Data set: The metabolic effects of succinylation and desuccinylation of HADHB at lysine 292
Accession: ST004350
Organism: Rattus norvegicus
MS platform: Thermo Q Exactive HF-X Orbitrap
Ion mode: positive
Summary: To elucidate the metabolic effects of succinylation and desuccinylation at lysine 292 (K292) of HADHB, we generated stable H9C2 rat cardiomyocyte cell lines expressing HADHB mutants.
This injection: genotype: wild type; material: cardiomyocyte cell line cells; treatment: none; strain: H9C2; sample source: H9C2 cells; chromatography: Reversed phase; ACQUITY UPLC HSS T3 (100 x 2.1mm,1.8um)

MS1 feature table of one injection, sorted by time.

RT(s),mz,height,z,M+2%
404,127.0818,3.6e6,-,-
404,592.3362,3.3e6,-,-
404,127.0869,2.2e6,-,-
404,531.3266,2.1e6,-,-
405,558.4239,8.3e6,-,-
405,766.5701,4.6e6,-,-
405,922.6933,4.2e6,-,-
406,382.3153,3.5e6,-,-
406,835.6036,3.2e6,-,-
406,548.5087,3.1e6,-,-
406,286.3106,3.1e6,-,-
406,777.5664,2.9e6,-,-
407,523.5098,9.5e6,-,-
407,101.0885,7.4e6,-,-
407,425.3431,5.2e6,-,-
407,928.8772,4.9e6,-,-
407,929.8809,4.9e6,-,-
407,910.6865,4.5e6,-,-
407,101.0927,7.3e6,-,-
407,81.3957,1.6e6,-,-
408,163.0754,3.8e6,-,-
408,405.3335,2.8e6,-,-
409,450.2967,8.8e6,1,-
409,124.0872,4.9e6,-,-
409,356.3525,2.4e6,-,-
410,124.0817,7.7e6,-,-
410,478.3284,3.8e6,-,-
410,149.0963,3.7e6,-,-
410,127.1230,2.5e6,-,-
410,267.1720,2.2e6,-,-
410,339.2895,1.1e7,1,-
410,794.6013,4.9e6,-,-
411,296.1858,7.6e6,-,-
411,219.1744,3.6e6,-,-
411,98.9845,3.1e6,-,-
411,252.0513,2.9e6,-,-
411,494.3612,2.0e6,-,-
411,722.5075,1.8e6,-,-
411,166.0862,1.6e6,-,-
412,352.3070,8.2e6,-,-
412,534.3568,8.1e6,1,-
412,716.5632,5.1e6,-,-
412,763.5949,5.0e6,-,-
412,778.5682,3.3e6,-,-
412,704.5248,2.9e6,-,-
412,832.5779,2.5e6,-,-
412,814.6277,1.8e6,-,-
412,78.1735,1.8e6,-,-
412,777.5664,1.7e6,-,-
412,125.0000,1.4e6,-,-
412,271.3189,1.4e6,-,-
412,78.1757,1.2e6,-,-
413,309.2050,8.4e6,-,-
413,346.2215,5.7e6,-,-
413,302.2147,5.1e6,-,-
413,572.2998,3.7e6,-,-
413,596.3731,3.5e6,-,-
413,795.6108,2.7e6,-,-
413,407.3851,2.3e6,-,-
413,796.6115,2.3e6,-,-
413,300.2889,1.7e6,-,-
413,742.5758,1.7e6,-,-
413,329.1959,1.7e6,-,-
413,792.5863,3.4e6,-,-
413,558.4397,2.0e6,-,-
413,84.6196,1.6e6,-,-
414,128.1434,1.5e6,-,-
414,161.0959,1.4e6,-,-
415,221.1170,4.0e6,-,-
415,342.3370,2.3e6,-,-
416,959.6506,8.0e6,-,-
416,130.5915,7.5e6,-,-
416,560.3143,3.7e6,-,-
416,130.8363,3.3e6,-,-
416,454.3386,2.1e6,-,-
416,130.8419,1.9e6,-,-
416,114.2780,9.5e5,-,-
417,572.3729,7.3e6,-,-
417,530.3212,6.1e6,1,-
417,312.3255,5.3e6,-,-
417,460.2804,5.2e6,-,-
417,109.5718,1.9e6,-,-
417,704.5147,7.0e6,1,-
417,345.2212,2.9e6,-,-
417,637.3896,1.9e6,-,-
418,510.3544,9.2e6,-,-
418,593.3664,7.3e6,-,-
419,512.4197,8.5e6,-,-
419,151.0963,3.0e6,-,-
419,110.0913,9.9e6,-,-
419,283.1750,7.1e6,-,-
419,121.0984,6.6e6,-,-
419,357.2611,6.5e6,-,-
419,99.0844,3.4e6,-,-
419,110.3377,3.1e6,-,-
419,327.2012,2.8e6,-,-
419,132.1048,2.8e6,-,-
419,397.3033,2.6e6,-,-
419,121.3486,2.4e6,-,-
419,121.3442,2.4e6,-,-
420,121.0928,9.2e6,-,-
420,424.3619,7.7e6,1,-
420,313.2340,6.7e6,-,-
420,99.0806,4.4e6,-,-
420,239.1491,4.3e6,-,-
420,556.4405,4.1e6,-,-
420,110.3419,2.6e6,-,-
420,105.8305,2.0e6,-,-
420,84.5105,1.9e6,-,-
420,111.3260,1.8e6,-,-
421,454.3756,3.6e6,-,-
421,664.6100,2.0e6,-,-
421,410.3466,1.7e6,-,-
422,468.3092,4.5e6,-,-
422,833.5848,1.7e6,-,-
422,372.2930,8.9e6,1,-
422,548.3708,7.3e6,1,-
422,146.1172,7.3e6,-,-
422,763.5951,4.8e6,-,-
422,716.5643,3.8e6,-,-
422,242.2841,3.6e6,-,-
423,279.1590,7.0e6,1,-
423,149.0235,3.5e6,-,-
423,781.5512,3.5e6,-,-
423,721.5599,3.2e6,-,-
423,775.6050,3.1e6,-,-
423,127.1233,2.9e6,-,-
423,795.6131,2.5e6,-,-
423,670.5447,2.4e6,-,-
423,729.5856,1.9e6,-,-
423,84.6192,1.3e6,-,-
424,844.6753,5.7e6,1,-
424,768.5906,4.2e6,-,-
424,754.5348,4.2e6,1,-
424,342.3367,3.6e6,-,-
424,120.1019,2.3e6,-,-
424,813.6171,2.2e6,1,-
424,407.3867,2.1e6,-,-
424,846.6544,2.0e6,-,-
424,764.5559,1.9e6,-,-
424,811.6656,1.2e6,-,-
424,786.5111,9.0e5,-,-
424,81.6172,8.3e5,-,-
424,183.1342,8.2e5,-,-
425,720.5442,6.5e6,-,-
425,744.6013,5.2e6,-,-
425,754.5289,4.0e6,1,-
425,725.5362,3.2e6,-,-
425,414.3594,2.7e6,-,-
425,890.6807,2.3e6,-,-
425,742.5759,1.6e6,-,-
425,326.3775,1.5e6,-,-
425,777.5664,1.3e6,-,-
425,390.3370,1.2e6,-,-
425,761.5031,1.1e6,-,-
425,280.2486,6.4e6,1,-
425,86.0969,4.8e6,-,-
425,508.3772,2.4e6,1,-
425,284.2958,1.7e6,-,-
425,362.3043,1.2e6,-,-
425,90.0555,8.3e5,-,-
425,460.2812,8.0e5,-,-
426,370.3687,9.7e5,-,-
426,804.5510,9.6e5,-,-
426,494.3238,8.4e5,-,-
427,452.3132,2.2e6,-,-
427,745.5937,2.0e6,-,-
427,368.3529,1.8e6,-,-
427,770.5730,1.3e6,-,-
427,356.3164,8.4e5,-,-
427,851.6084,8.2e5,-,-
428,849.6252,1.3e6,-,-
428,536.3715,1.7e6,1,-
429,739.4575,1.2e6,-,-
429,854.5775,8.7e5,-,-
430,635.4323,6.8e6,1,-
430,651.4108,4.0e6,1,-
430,679.4574,3.7e6,1,-
430,992.7460,2.7e6,1,-
430,695.4308,2.5e6,1,-
431,591.4077,9.3e6,1,5
431,948.7172,7.9e6,1,18
431,547.3795,7.2e6,-,-
431,607.3806,5.3e6,1,-
431,351.3222,3.7e6,-,-
431,722.5061,2.8e6,-,-
431,316.2299,1.7e6,-,-
431,953.6763,1.5e6,-,-
431,482.3248,1.3e6,-,-
431,288.1742,1.2e6,-,-
431,337.3155,8.9e5,-,-
431,498.4013,8.2e6,1,-
431,322.2954,4.8e6,1,-
431,366.3188,3.5e6,1,-
431,563.3526,3.0e6,1,-
431,634.4542,2.7e6,-,-
431,305.2678,2.6e6,1,-
431,678.4740,2.3e6,-,-
431,327.2496,2.0e6,-,-
431,503.3528,1.9e6,-,-
431,349.2950,1.3e6,-,-
431,371.2774,1.2e6,-,-
431,459.3281,8.4e5,-,-
432,279.1589,4.2e6,-,-
432,113.0713,3.9e6,-,-
432,101.0712,2.7e6,-,-
432,85.0765,2.1e6,-,-
432,524.3690,1.6e6,1,-
432,551.3470,8.6e5,-,-
433,546.3977,1.0e6,-,-
434,485.2884,3.9e6,1,-
434,502.3184,3.2e6,1,-
434,523.2468,2.1e6,-,-
434,530.3482,1.8e6,1,-
434,588.3872,1.6e6,1,-
434,887.6458,1.4e6,-,-
434,507.2738,9.5e5,-,-
434,904.6987,3.1e6,1,21
434,909.6553,9.4e5,-,-
435,336.3113,4.2e6,-,-
435,417.3778,1.0e6,1,-
435,909.6411,9.5e5,-,-
437,124.0869,2.8e6,-,-
439,864.6276,1.2e6,-,-
440,776.5672,5.4e6,1,-
440,820.6010,2.6e6,1,18
440,797.5056,1.2e6,-,-
440,781.5345,1.1e6,-,-
441,737.4981,2.6e6,1,-
441,753.4800,2.1e6,1,14
441,693.4750,4.2e6,1,9
441,709.4493,3.7e6,1,12
442,649.4520,6.0e6,1,9
442,665.4204,4.2e6,1,17
442,482.3238,9.9e5,-,-
443,605.4250,6.8e6,1,7
443,628.5025,8.3e5,1,-
444,621.3983,4.9e6,1,13
444,380.3366,2.0e6,1,-
444,584.4777,8.8e5,-,-
444,561.3980,9.2e6,1,6
444,533.3434,6.2e6,1,13
444,577.3739,5.9e6,1,13
444,424.3617,3.7e6,1,-
444,489.3167,3.7e6,1,9
444,428.3738,1.3e6,1,-
444,385.2937,1.3e6,1,-
444,451.3646,1.3e6,1,-
444,540.4507,1.2e6,1,-
444,495.3871,1.2e6,-,-
444,363.3095,9.2e5,-,-
444,407.3382,7.9e5,1,-
445,473.3425,9.6e6,1,5
445,429.3177,3.1e6,1,-
445,496.4207,1.4e6,1,-
445,341.2653,1.3e6,1,-
445,319.2854,8.5e5,1,-
445,431.3924,7.8e5,1,-
447,746.5672,9.3e5,-,-
450,113.0712,6.2e6,-,-
450,140.0820,5.9e6,-,-
450,83.0610,4.4e6,-,-
450,150.1028,1.9e6,-,-
450,163.0975,1.6e6,-,-
450,114.0665,1.4e6,-,-
450,95.0608,1.3e6,-,-
450,88.0763,1.3e6,-,-
450,116.0710,9.7e5,-,-
451,834.6083,2.5e6,1,-
451,878.6354,1.1e6,1,-
451,839.5725,9.2e5,1,-
451,855.5461,8.3e5,1,-
452,790.5879,4.7e6,1,19
452,767.4943,2.2e6,-,-
452,795.5384,1.8e6,1,-
452,811.5166,1.5e6,1,18
452,748.5797,9.3e5,-,-
453,702.5321,1.0e7,-,-
453,746.5620,7.9e6,1,-
453,707.4837,3.6e6,1,-
453,751.5175,3.1e6,1,-
453,723.4676,2.7e6,1,16
453,768.4871,8.5e5,1,-
453,658.5094,9.8e6,1,8
453,614.4811,5.0e6,1,8
453,663.4625,4.2e6,1,-
453,707.4937,3.6e6,1,9
453,679.4397,2.4e6,1,16
454,526.4303,4.7e6,1,5
454,570.4594,4.4e6,1,8
454,619.4407,2.2e6,1,5
454,575.4134,1.7e6,1,-
454,635.4163,1.4e6,1,17
454,591.3856,1.2e6,1,-
455,482.4032,3.2e6,1,5
455,531.3858,2.1e6,1,-
455,438.3776,1.6e6,1,-
455,547.3591,1.3e6,1,-
455,503.3351,8.8e5,1,-
456,487.3603,2.0e6,1,-
456,443.3355,1.8e6,1,-
457,649.4523,7.6e5,1,-
459,399.3083,1.7e6,1,3
459,394.3523,1.2e6,1,-
460,445.4072,2.3e6,1,4
460,355.2822,2.1e6,1,-
460,83.0610,1.9e6,-,-
461,333.2993,1.4e6,1,-
461,350.3274,9.9e5,-,-
465,892.6518,1.3e6,1,15
465,869.5609,8.4e5,1,20
466,848.6279,2.9e6,1,15
466,853.5847,1.1e6,1,-
466,804.6013,4.6e6,1,-
466,809.5560,2.0e6,-,-
466,825.5301,1.5e6,1,19
466,704.5795,1.2e6,-,-
466,759.5732,1.1e6,-,-
467,716.5509,6.0e6,1,-
467,765.5337,3.2e6,-,-
467,781.4972,1.9e6,1,-
467,762.5876,1.7e6,-,-
467,766.5277,1.3e6,-,-
467,735.5742,8.0e5,-,-
468,721.5065,3.0e6,1,9
468,737.4763,1.8e6,1,16
468,496.4192,1.1e6,1,6
469,672.5247,2.3e6,1,11
469,677.4805,1.2e6,1,-
470,628.5004,1.1e6,1,7
471,100.0636,9.4e6,-,-
471,113.0712,9.1e6,-,-
471,140.0820,6.1e6,-,-
471,85.0403,5.4e6,-,-
471,81.0452,3.7e6,-,-
471,85.0765,3.1e6,-,-
471,123.0795,2.6e6,-,-
471,163.0974,1.8e6,-,-
471,130.0500,1.7e6,-,-
471,540.4481,1.6e6,1,6
471,584.4748,1.5e6,1,-
471,163.1331,1.5e6,-,-
471,125.0838,1.4e6,-,-
471,88.0763,1.4e6,-,-
471,279.1591,1.3e6,-,-
471,150.1028,1.2e6,-,-
471,114.0664,1.1e6,-,-
471,112.0508,1.1e6,-,-
471,84.0812,9.8e5,-,-
471,95.0608,9.3e5,-,-
471,80.0500,7.9e5,-,-
471,116.0710,7.6e5,-,-
472,589.4298,1.2e6,1,-
472,605.4006,7.4e5,1,11
473,501.3767,1.8e6,1,-
473,545.4042,1.5e6,1,4
473,457.3480,1.4e6,1,-
477,124.0868,7.8e6,1,-
477,85.0765,9.8e5,-,-
478,413.3246,2.2e6,1,5
478,786.6051,2.1e6,-,-
478,761.5930,1.9e6,-,-
481,906.6733,1.3e6,1,37
481,911.6303,1.0e6,1,14
482,862.6399,2.2e6,1,16
482,867.5975,1.8e6,1,12
482,883.5755,1.1e6,1,22
483,818.6235,3.7e6,1,14
483,823.5740,2.9e6,1,-
483,839.5462,1.6e6,1,19
484,774.5962,4.1e6,1,11
484,779.5483,3.4e6,1,17
484,795.5256,1.4e6,1,23
485,761.5825,2.3e6,-,-
485,730.5734,1.6e6,-,-
485,735.5232,1.3e6,1,-
486,786.5943,1.9e6,-,-
501,786.6050,1.7e6,-,-
502,920.6816,1.0e6,1,20
503,876.6658,1.7e6,1,16
503,881.6189,1.3e6,1,-
503,832.6339,1.7e6,1,11
503,837.5900,1.5e6,1,8
504,124.0868,7.4e6,1,-
504,786.5944,1.7e6,-,-
504,853.5596,7.9e5,1,20
505,793.5672,7.8e5,1,-
506,789.6114,9.1e5,-,-
509,85.0765,9.9e5,1,-
512,124.0868,7.4e6,1,-
515,83.0610,1.3e6,-,-
517,413.2660,1.5e6,1,-
517,429.2407,1.1e6,1,-
524,97.0763,7.1e6,-,-
524,772.5148,6.6e6,-,-
524,766.5763,5.9e6,-,-
524,746.5012,4.0e6,-,-
524,101.0713,4.0e6,-,-
524,890.6796,3.2e6,-,-
524,85.0766,2.9e6,-,-
